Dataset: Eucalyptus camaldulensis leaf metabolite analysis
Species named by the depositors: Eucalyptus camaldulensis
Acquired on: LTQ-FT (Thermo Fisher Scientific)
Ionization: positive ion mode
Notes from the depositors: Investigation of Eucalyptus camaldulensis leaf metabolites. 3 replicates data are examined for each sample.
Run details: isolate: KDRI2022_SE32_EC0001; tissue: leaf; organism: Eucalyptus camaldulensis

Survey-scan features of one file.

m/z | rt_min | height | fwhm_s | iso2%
522.272 | 36.20 | 9.9e4 | 11 | -
521.203 | 36.22 | 3.6e6 | 9 | 3
527.248 | 36.22 | 1.1e6 | 11 | 2
505.266 | 36.22 | 5.0e5 | 11 | 2
1031.511 | 36.22 | 3.1e5 | 7 | 18
1009.529 | 36.22 | 2.6e5 | 7 | 15
1025.466 | 36.22 | 1.9e5 | 6 | -
951.483 | 36.22 | 1.4e5 | 9 | -
946.527 | 36.22 | 8.8e4 | 8 | -
522.292 | 36.25 | 1.2e6 | 11 | 3
1026.555 | 36.25 | 2.5e5 | 7 | 19
376.039 | 36.25 | 2.3e5 | 20 | -
378.038 | 36.25 | 2.1e5 | 9 | -
553.303 | 36.25 | 1.1e5 | 6 | -
235.181 | 36.32 | 1.5e5 | 17 | -
539.213 | 36.38 | 1.0e5 | 8 | -
562.250 | 36.40 | 1.8e5 | 6 | -
545.224 | 36.40 | 1.7e5 | 8 | -
567.206 | 36.40 | 1.6e5 | 6 | -
1074.517 | 36.43 | 1.4e5 | 5 | -
735.361 | 36.43 | 9.2e4 | 5 | -
897.415 | 36.43 | 8.2e4 | 6 | -
530.297 | 36.46 | 1.3e6 | 14 | 4
1047.517 | 36.49 | 9.8e5 | 11 | 17
841.424 | 36.49 | 8.7e5 | 10 | 13
535.252 | 36.49 | 8.0e5 | 14 | 3
1042.562 | 36.49 | 6.8e5 | 13 | 22
657.313 | 36.49 | 6.3e5 | 10 | 7
513.270 | 36.49 | 4.5e5 | 11 | -
347.170 | 36.49 | 3.5e5 | 11 | -
639.302 | 36.49 | 3.0e5 | 10 | -
329.160 | 36.49 | 2.5e5 | 11 | -
841.375 | 36.49 | 1.8e5 | 10 | 30
1025.535 | 36.49 | 1.8e5 | 10 | 22
621.292 | 36.49 | 1.6e5 | 10 | -
841.406 | 36.49 | 1.6e5 | 10 | 14
311.149 | 36.49 | 1.4e5 | 11 | -
823.414 | 36.49 | 1.3e5 | 10 | -
1047.442 | 36.49 | 1.2e5 | 10 | -
1042.487 | 36.49 | 1.0e5 | 10 | -
675.324 | 36.49 | 9.8e4 | 10 | -
985.467 | 36.49 | 9.1e4 | 8 | -
657.283 | 36.49 | 8.2e4 | 10 | -
1169.578 | 36.49 | 8.1e4 | 8 | -
495.260 | 36.49 | 7.8e4 | 11 | -
530.277 | 36.52 | 1.5e5 | 13 | -
530.307 | 36.52 | 1.1e5 | 14 | 45
807.348 | 36.56 | 2.3e5 | 9 | -
376.039 | 36.59 | 2.3e5 | 14 | 99
547.238 | 36.62 | 2.4e5 | 7 | -
542.282 | 36.62 | 9.0e4 | 7 | -
562.251 | 36.67 | 1.2e5 | 7 | -
551.284 | 36.67 | 1.0e5 | 9 | -
567.206 | 36.67 | 8.8e4 | 7 | -
385.186 | 36.70 | 1.1e5 | 9 | -
235.181 | 36.73 | 2.3e5 | 27 | -
572.308 | 36.79 | 2.8e5 | 9 | -
577.264 | 36.79 | 2.2e5 | 9 | -
521.203 | 36.79 | 1.1e5 | 9 | -
977.406 | 36.82 | 9.1e4 | 8 | -
499.291 | 36.82 | 8.1e4 | 10 | -
532.240 | 36.85 | 8.4e4 | 7 | -
615.209 | 36.88 | 3.6e5 | 11 | 5
673.214 | 36.88 | 1.6e5 | 8 | 6
533.258 | 36.93 | 3.8e5 | 9 | 3
528.302 | 36.93 | 1.9e5 | 9 | -
235.181 | 36.96 | 2.2e5 | 33 | -
376.039 | 36.96 | 2.2e5 | 33 | -
497.237 | 36.96 | 9.8e4 | 8 | -
492.281 | 36.96 | 9.0e4 | 9 | -
537.268 | 36.96 | 8.7e4 | 11 | -
639.300 | 36.98 | 1.3e5 | 27 | 7
514.229 | 37.00 | 1.1e5 | 9 | -
519.185 | 37.00 | 1.0e5 | 9 | -
497.203 | 37.03 | 2.0e5 | 9 | -
479.192 | 37.03 | 7.8e4 | 9 | -
522.292 | 37.20 | 1.0e6 | 7 | 3
527.247 | 37.20 | 7.4e5 | 7 | 2
487.255 | 37.20 | 4.8e5 | 7 | -
378.036 | 37.20 | 2.0e5 | 18 | -
1031.508 | 37.20 | 1.5e5 | 7 | -
1026.552 | 37.20 | 1.3e5 | 7 | -
505.265 | 37.20 | 7.9e4 | 9 | -
561.234 | 37.30 | 9.3e4 | 8 | -
543.185 | 37.32 | 1.7e5 | 9 | -
521.202 | 37.35 | 4.0e6 | 10 | 3
1041.400 | 37.35 | 3.5e5 | 7 | 23
503.192 | 37.35 | 2.5e5 | 9 | -
1063.382 | 37.35 | 7.9e4 | 7 | -
1033.468 | 37.39 | 3.0e5 | 8 | 20
235.181 | 37.39 | 1.8e5 | 29 | -
1055.450 | 37.39 | 1.1e5 | 7 | -
513.270 | 37.42 | 3.6e5 | 6 | -
347.170 | 37.42 | 9.3e4 | 10 | -
530.297 | 37.45 | 1.3e6 | 10 | 3
535.253 | 37.45 | 6.5e5 | 12 | 3
1047.519 | 37.45 | 3.1e5 | 8 | 18
1042.563 | 37.45 | 2.7e5 | 8 | 24
841.425 | 37.45 | 1.6e5 | 7 | 17
376.040 | 37.48 | 2.2e5 | 7 | -
